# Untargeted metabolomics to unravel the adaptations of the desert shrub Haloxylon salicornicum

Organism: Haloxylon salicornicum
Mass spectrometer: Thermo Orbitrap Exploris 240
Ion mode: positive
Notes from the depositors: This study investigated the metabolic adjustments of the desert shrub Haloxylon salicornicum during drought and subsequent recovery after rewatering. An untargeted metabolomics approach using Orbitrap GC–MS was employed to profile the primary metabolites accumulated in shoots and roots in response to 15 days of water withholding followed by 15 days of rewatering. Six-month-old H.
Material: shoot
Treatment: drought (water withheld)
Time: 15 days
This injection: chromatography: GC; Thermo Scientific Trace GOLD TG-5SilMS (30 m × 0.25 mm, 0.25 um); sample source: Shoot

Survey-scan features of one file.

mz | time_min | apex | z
167.055 | 12.70 | 1.1e7 | -
150.045 | 12.70 | 1.1e7 | -
147.066 | 12.70 | 2.8e7 | -
225.076 | 12.70 | 1.2e7 | 1
267.087 | 12.71 | 1.4e7 | -
193.068 | 12.71 | 9.5e6 | 1
328.121 | 12.71 | 4.4e7 | 1
254.103 | 12.71 | 1.3e7 | 1
75.026 | 12.72 | 2.4e7 | -
331.133 | 12.76 | 1.2e7 | 1
203.116 | 12.76 | 1.0e7 | 1
188.092 | 12.76 | 1.2e7 | -
217.108 | 12.76 | 1.6e7 | -
59.031 | 12.77 | 1.3e7 | -
117.037 | 12.77 | 2.4e7 | 1
45.016 | 12.78 | 2.1e7 | -
61.011 | 12.79 | 1.4e7 | -
75.026 | 12.80 | 5.2e7 | -
263.095 | 12.80 | 9.7e6 | -
151.042 | 12.80 | 5.6e7 | 1
59.031 | 12.80 | 2.8e7 | -
175.024 | 12.80 | 1.7e7 | 1
225.043 | 12.80 | 9.8e6 | -
75.044 | 12.80 | 6.0e7 | -
190.077 | 12.80 | 2.2e7 | -
163.097 | 12.80 | 1.8e7 | -
102.050 | 12.80 | 1.6e7 | -
131.016 | 12.80 | 1.2e7 | -
130.045 | 12.80 | 5.9e7 | 1
209.012 | 12.80 | 1.0e7 | -
351.166 | 12.80 | 1.0e7 | -
294.131 | 12.80 | 3.4e7 | -
333.101 | 12.80 | 3.0e7 | 1
77.005 | 12.80 | 1.3e7 | -
306.107 | 12.81 | 2.2e7 | -
191.073 | 12.81 | 1.2e7 | 1
220.088 | 12.81 | 1.1e7 | -
307.103 | 12.81 | 1.0e7 | -
46.995 | 12.82 | 2.2e7 | -
143.016 | 12.82 | 1.5e7 | -
